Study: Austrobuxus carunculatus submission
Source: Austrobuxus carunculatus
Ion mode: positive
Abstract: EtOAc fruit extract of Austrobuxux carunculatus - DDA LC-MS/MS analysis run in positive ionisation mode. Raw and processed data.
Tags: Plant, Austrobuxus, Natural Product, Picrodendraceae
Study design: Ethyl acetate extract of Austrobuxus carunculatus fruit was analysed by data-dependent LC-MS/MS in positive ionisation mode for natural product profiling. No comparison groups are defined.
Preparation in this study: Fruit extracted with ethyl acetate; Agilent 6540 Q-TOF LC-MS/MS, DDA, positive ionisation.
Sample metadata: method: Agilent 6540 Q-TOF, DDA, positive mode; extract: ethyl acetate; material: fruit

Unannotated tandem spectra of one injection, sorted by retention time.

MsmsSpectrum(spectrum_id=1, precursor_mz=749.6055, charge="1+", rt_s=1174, data={159.0786: 2, 163.1488: 1, 239.2367: 1, 337.1939: 1, 351.2142: 4, 352.2159: 4, 353.2292: 20, 354.9499: 1, 452.3581: 1, 471.3462: 1, 493.3274: 1, 535.7573: 1, 613.4739: 2, 619.4731: 4, 643.5303: 1, 645.5023: 1, 659.5203: 2, 679.5119: 1, 681.4854: 3, 717.7541: 3, 731.5969: 2, 749.6027: 100})

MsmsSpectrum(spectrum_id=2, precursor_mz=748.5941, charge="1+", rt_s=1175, data={109.1009: 3, 180.0684: 2, 221.1161: 3, 319.2217: 1, 320.2321: 1, 351.2135: 30, 352.2192: 6, 353.2310: 3, 356.7513: 1, 475.3394: 2, 520.3660: 1, 577.4403: 1, 618.4308: 1, 618.4885: 2, 619.4588: 1, 681.4763: 1, 701.5648: 1, 730.5643: 1, 748.5934: 100})

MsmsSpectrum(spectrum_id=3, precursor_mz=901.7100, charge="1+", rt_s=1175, data={240.0615: 4, 251.1241: 4, 265.1413: 4, 447.3432: 7, 547.3793: 3, 575.3964: 4, 587.4628: 4, 615.4273: 4, 646.4785: 9, 659.4852: 8, 688.5286: 4, 701.5281: 4, 729.5655: 15, 748.5704: 4, 757.5956: 11, 759.5712: 5, 771.5708: 8, 775.6027: 4, 799.6072: 4, 883.7011: 9, 884.7005: 6, 901.7097: 100})

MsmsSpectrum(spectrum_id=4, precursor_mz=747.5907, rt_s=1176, data={81.0699: 1, 245.2260: 1, 268.1242: 1, 279.1564: 1, 319.2254: 1, 319.2658: 1, 320.2272: 1, 349.1989: 1, 351.2144: 33, 352.2185: 3, 421.3096: 1, 451.3586: 4, 591.7617: 1, 617.4748: 2, 660.5330: 1, 715.5529: 1, 747.5910: 100})

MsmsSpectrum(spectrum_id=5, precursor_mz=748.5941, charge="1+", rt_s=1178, data={167.0664: 1, 205.1588: 1, 207.0972: 1, 251.1226: 1, 317.2086: 2, 351.2142: 24, 352.2163: 12, 353.2230: 3, 451.3545: 1, 510.4730: 1, 604.4798: 1, 606.4924: 1, 617.4758: 1, 618.4782: 1, 702.5490: 1, 746.7768: 1, 748.5944: 100})

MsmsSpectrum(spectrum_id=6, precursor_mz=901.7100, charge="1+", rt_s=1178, data={223.0911: 3, 237.1058: 4, 462.2536: 5, 473.2548: 4, 490.3274: 3, 519.3677: 5, 565.2427: 8, 574.3462: 4, 603.4225: 8, 619.3864: 5, 645.4678: 4, 646.4764: 12, 687.5135: 6, 729.5604: 12, 730.5696: 5, 747.5756: 7, 758.5876: 4, 759.5745: 5, 771.5726: 5, 827.6270: 4, 883.6977: 17, 901.7111: 100})

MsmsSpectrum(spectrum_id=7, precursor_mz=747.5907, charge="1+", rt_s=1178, data={69.0697: 1, 83.0838: 1, 97.1007: 1, 164.1132: 1, 175.1467: 1, 319.2241: 1, 351.2143: 36, 352.2194: 1, 428.2867: 1, 451.3573: 1, 534.3990: 1, 551.4386: 1, 587.4641: 1, 603.4703: 1, 617.4801: 2, 658.4874: 1, 659.4970: 1, 661.4759: 1, 743.9147: 1, 747.5912: 100})

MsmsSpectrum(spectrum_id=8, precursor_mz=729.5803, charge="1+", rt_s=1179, data={179.1398: 4, 191.1315: 1, 211.2005: 3, 263.1611: 2, 300.1643: 1, 301.2121: 1, 315.1959: 2, 317.2090: 9, 333.2039: 37, 334.2057: 4, 334.6599: 1, 347.2588: 1, 447.2996: 1, 529.3865: 1, 597.4897: 1, 603.4775: 1, 643.5048: 1, 659.5374: 2, 661.3141: 1, 729.5812: 100})

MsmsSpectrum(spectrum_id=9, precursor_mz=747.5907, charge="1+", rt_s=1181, data={111.1200: 1, 121.1006: 1, 191.1039: 2, 237.1105: 1, 263.1265: 1, 317.2087: 5, 319.2230: 2, 351.2144: 36, 352.2224: 1, 396.3584: 1, 420.3358: 1, 451.3560: 2, 452.3613: 1, 467.3705: 1, 505.3549: 1, 559.4014: 1, 603.4729: 1, 617.4596: 3, 617.9307: 1, 633.4858: 1, 729.5797: 2, 747.5905: 100})

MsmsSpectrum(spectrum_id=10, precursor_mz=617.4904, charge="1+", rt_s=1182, data={67.0538: 2, 105.9683: 2, 123.1158: 3, 133.1018: 5, 135.1161: 3, 147.1167: 12, 161.1336: 1, 187.0953: 3, 209.1112: 4, 221.0858: 2, 221.1148: 100, 222.1172: 3, 223.1271: 3, 225.1770: 2, 229.1947: 2, 257.2244: 4, 397.3773: 2, 398.3866: 3, 399.3724: 3, 434.1633: 4, 444.2072: 3, 617.4901: 26})

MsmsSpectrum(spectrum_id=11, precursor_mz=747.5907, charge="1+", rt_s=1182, data={72.0893: 1, 123.1187: 1, 151.1478: 1, 161.1322: 1, 263.1274: 1, 317.2089: 5, 318.2117: 1, 319.2242: 2, 335.8051: 1, 351.2145: 37, 352.2185: 2, 353.2306: 1, 429.3777: 1, 435.3680: 1, 451.3544: 1, 452.3665: 2, 595.4687: 1, 617.4674: 1, 618.4753: 1, 659.5059: 1, 729.5797: 1, 747.5910: 100})

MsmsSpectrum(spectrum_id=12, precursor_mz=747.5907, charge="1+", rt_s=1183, data={207.0991: 1, 229.1581: 1, 263.1278: 1, 274.2270: 1, 317.2080: 2, 318.2131: 1, 319.2245: 2, 333.2068: 1, 351.2148: 31, 352.2156: 1, 353.2291: 2, 395.3642: 1, 429.3694: 1, 430.3598: 1, 451.3524: 1, 452.3594: 1, 617.4799: 1, 621.4134: 1, 687.5299: 1, 729.5860: 1, 747.5912: 100})

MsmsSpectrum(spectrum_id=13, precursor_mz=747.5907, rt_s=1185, data={81.0688: 1, 85.1018: 1, 121.1003: 1, 165.0882: 1, 181.1201: 1, 207.0977: 1, 263.1245: 2, 317.2092: 3, 319.2244: 2, 351.1654: 1, 351.2143: 31, 352.2192: 1, 353.2305: 4, 429.3724: 1, 435.3576: 1, 451.3528: 1, 453.3380: 1, 659.5038: 1, 660.4971: 1, 730.5917: 1, 747.5908: 100})

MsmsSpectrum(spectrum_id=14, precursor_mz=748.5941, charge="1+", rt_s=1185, data={69.0700: 2, 95.0853: 1, 205.1235: 1, 263.1222: 1, 289.1381: 1, 318.2175: 1, 319.2254: 3, 320.2278: 1, 333.2011: 1, 351.2138: 22, 352.2172: 10, 353.2300: 3, 354.2301: 1, 591.4722: 1, 619.4753: 1, 660.5044: 4, 688.5855: 1, 702.5529: 1, 711.1256: 1, 730.6176: 1, 731.5867: 1, 748.5934: 100})

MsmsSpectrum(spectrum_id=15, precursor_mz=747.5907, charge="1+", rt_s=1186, data={138.0287: 1, 153.0900: 1, 206.1275: 1, 274.2223: 1, 301.2909: 1, 303.1925: 1, 317.2098: 5, 318.2127: 2, 319.2242: 3, 350.1991: 1, 351.2152: 25, 352.2201: 2, 353.2318: 4, 428.2798: 1, 429.3718: 1, 433.3676: 1, 451.3589: 1, 452.3589: 1, 603.4630: 1, 617.4620: 1, 659.5014: 3, 747.5906: 100})

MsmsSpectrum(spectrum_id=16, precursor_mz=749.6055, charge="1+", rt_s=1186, data={71.0848: 2, 137.1318: 1, 335.2122: 1, 351.2130: 2, 352.2201: 5, 353.2302: 41, 354.2301: 1, 383.2132: 2, 749.6065: 100})

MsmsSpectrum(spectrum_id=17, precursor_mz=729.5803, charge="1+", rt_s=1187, data={57.0694: 3, 71.0839: 2, 93.0695: 1, 175.1512: 1, 221.1539: 2, 291.2732: 1, 317.2106: 5, 319.2230: 2, 324.1734: 1, 331.1886: 2, 332.1881: 2, 333.1436: 1, 333.2041: 39, 334.2078: 1, 335.2162: 3, 362.2350: 1, 411.3586: 1, 473.3198: 1, 565.2240: 1, 677.4774: 1, 729.5819: 100})

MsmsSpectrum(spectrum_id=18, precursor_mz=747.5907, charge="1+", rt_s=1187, data={95.0848: 1, 120.0163: 1, 207.0975: 1, 229.1935: 1, 263.1275: 1, 313.2019: 1, 317.2106: 4, 319.2264: 3, 334.2041: 2, 351.2143: 26, 353.2309: 8, 407.2581: 1, 411.3607: 1, 451.3519: 1, 452.3600: 1, 453.3604: 1, 455.3088: 1, 549.7442: 1, 659.5036: 2, 660.5010: 1, 729.5822: 1, 747.5911: 100})

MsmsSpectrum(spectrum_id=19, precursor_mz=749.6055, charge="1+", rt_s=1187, data={69.0695: 2, 119.0844: 1, 121.1025: 1, 234.1207: 1, 276.2031: 2, 290.1078: 1, 319.2242: 1, 320.2233: 1, 321.2409: 2, 339.2500: 2, 340.2545: 1, 341.8116: 1, 351.2162: 1, 352.2187: 3, 353.2299: 34, 354.2357: 2, 397.3819: 1, 578.4651: 1, 619.4756: 1, 731.5911: 1, 749.6054: 100})

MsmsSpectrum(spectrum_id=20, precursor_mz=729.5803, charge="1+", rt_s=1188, data={97.1005: 2, 161.1305: 3, 189.1257: 2, 195.1716: 2, 230.2789: 1, 249.1455: 4, 268.8810: 1, 315.1950: 3, 317.2040: 3, 319.2247: 9, 320.2257: 2, 332.1934: 1, 333.2035: 31, 333.9271: 1, 334.2090: 1, 335.2252: 3, 413.3050: 2, 433.3458: 1, 577.5154: 1, 724.2325: 1, 725.0275: 1, 729.5797: 100})

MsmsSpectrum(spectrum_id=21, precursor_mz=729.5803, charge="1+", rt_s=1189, data={94.8893: 2, 153.0191: 2, 207.0970: 2, 213.1627: 3, 218.1964: 2, 301.2128: 2, 313.2764: 3, 315.1952: 5, 317.1786: 1, 317.2087: 12, 319.2249: 15, 331.3712: 1, 333.1688: 1, 333.2040: 35, 335.2251: 2, 367.2213: 1, 529.3937: 2, 599.5262: 2, 603.4770: 1, 623.4914: 2, 661.4833: 1, 729.5797: 100})

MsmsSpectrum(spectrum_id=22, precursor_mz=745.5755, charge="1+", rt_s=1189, data={57.0707: 7, 83.0483: 6, 131.0840: 4, 157.1028: 7, 193.0856: 5, 252.9688: 6, 287.1987: 4, 291.1551: 5, 315.2270: 6, 317.2102: 49, 317.2834: 5, 333.2039: 5, 349.1993: 17, 351.2131: 5, 451.3564: 50, 489.3722: 4, 643.4636: 3, 686.5964: 8, 699.5240: 4, 713.5471: 4, 727.5640: 8, 745.5779: 100})

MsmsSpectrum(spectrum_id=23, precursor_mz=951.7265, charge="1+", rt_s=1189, data={434.3363: 3, 501.3473: 3, 651.4567: 3, 668.4604: 2, 669.4744: 3, 696.4847: 3, 698.4685: 3, 709.4993: 4, 747.5869: 2, 781.5960: 3, 782.5994: 3, 809.5906: 3, 820.5873: 3, 821.5902: 15, 822.5898: 7, 838.5907: 3, 863.6376: 8, 883.6331: 3, 891.6954: 2, 933.7119: 4, 934.7196: 4, 951.7258: 100})

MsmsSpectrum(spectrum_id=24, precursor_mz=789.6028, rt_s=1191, data={71.0848: 2, 275.1642: 2, 317.2100: 1, 333.2043: 11, 339.2924: 1, 363.2150: 1, 393.2247: 24, 394.2258: 2, 407.2366: 1, 411.1204: 1, 479.3943: 1, 485.4988: 2, 532.3660: 1, 569.2932: 2, 631.5044: 2, 704.2896: 1, 711.5683: 1, 721.5627: 1, 729.5829: 18, 730.5821: 6, 772.3016: 1, 789.6031: 100})

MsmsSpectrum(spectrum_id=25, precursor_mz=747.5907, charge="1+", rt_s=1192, data={123.1146: 2, 164.1507: 1, 207.0970: 1, 317.2092: 4, 318.2197: 2, 319.2231: 12, 329.3240: 1, 351.2130: 24, 353.2293: 12, 353.2777: 2, 377.2691: 2, 417.3305: 1, 451.3547: 23, 452.3643: 4, 453.3652: 2, 481.2165: 1, 505.3865: 1, 605.4898: 2, 617.4880: 1, 618.4908: 2, 729.5777: 1, 747.5905: 100})

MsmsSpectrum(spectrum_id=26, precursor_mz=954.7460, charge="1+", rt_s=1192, data={235.1322: 3, 543.3233: 3, 575.3840: 2, 598.3885: 2, 599.3940: 3, 699.5095: 3, 700.5175: 2, 701.5283: 2, 725.5244: 2, 739.5450: 2, 782.5987: 4, 783.6089: 2, 800.6064: 10, 811.6075: 2, 812.6071: 4, 814.6099: 3, 823.5967: 3, 824.6120: 20, 866.6577: 5, 936.7327: 18, 937.7415: 3, 954.7439: 100})

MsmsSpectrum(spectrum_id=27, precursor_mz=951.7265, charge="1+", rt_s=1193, data={333.2021: 4, 335.2177: 2, 417.2910: 2, 541.3427: 2, 543.3314: 2, 543.3646: 2, 601.5117: 2, 698.5081: 5, 780.5862: 2, 781.5922: 2, 782.5952: 5, 795.6155: 3, 811.6066: 2, 821.5903: 25, 822.5949: 4, 822.6336: 2, 823.6052: 3, 835.6422: 2, 843.6667: 2, 863.6393: 9, 933.7125: 7, 951.7264: 100})

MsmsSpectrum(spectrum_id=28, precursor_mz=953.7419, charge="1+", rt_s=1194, data={491.2962: 2, 637.4783: 2, 655.4954: 2, 671.4830: 2, 698.5057: 5, 700.5231: 2, 713.5345: 2, 781.5997: 6, 782.6016: 4, 783.6096: 3, 799.6066: 10, 811.6128: 2, 812.6111: 2, 822.5934: 3, 823.6064: 14, 824.6133: 5, 864.6415: 2, 865.6522: 13, 866.6560: 3, 935.7321: 20, 936.7333: 4, 953.7415: 100})

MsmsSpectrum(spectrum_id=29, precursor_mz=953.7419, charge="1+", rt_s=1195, data={403.2822: 3, 653.4744: 2, 655.4886: 3, 669.5063: 2, 698.5112: 3, 781.5936: 5, 782.6029: 3, 783.6081: 5, 784.6185: 4, 799.6018: 8, 800.6130: 3, 813.6161: 3, 814.6274: 2, 823.6075: 16, 824.6103: 3, 824.6455: 3, 841.6498: 2, 865.6527: 16, 866.6555: 7, 935.7304: 23, 936.7347: 7, 953.7422: 100})

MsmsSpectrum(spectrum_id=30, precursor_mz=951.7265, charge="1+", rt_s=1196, data={175.1089: 2, 319.2251: 5, 598.4160: 2, 623.5008: 2, 637.4767: 3, 639.4216: 2, 653.4001: 2, 696.4888: 2, 698.5112: 4, 780.5879: 2, 781.5981: 4, 782.6055: 3, 811.6088: 3, 821.5927: 20, 822.5943: 4, 822.6276: 2, 823.6329: 2, 863.6406: 21, 864.6419: 3, 933.7160: 19, 934.7220: 5, 951.7266: 100})
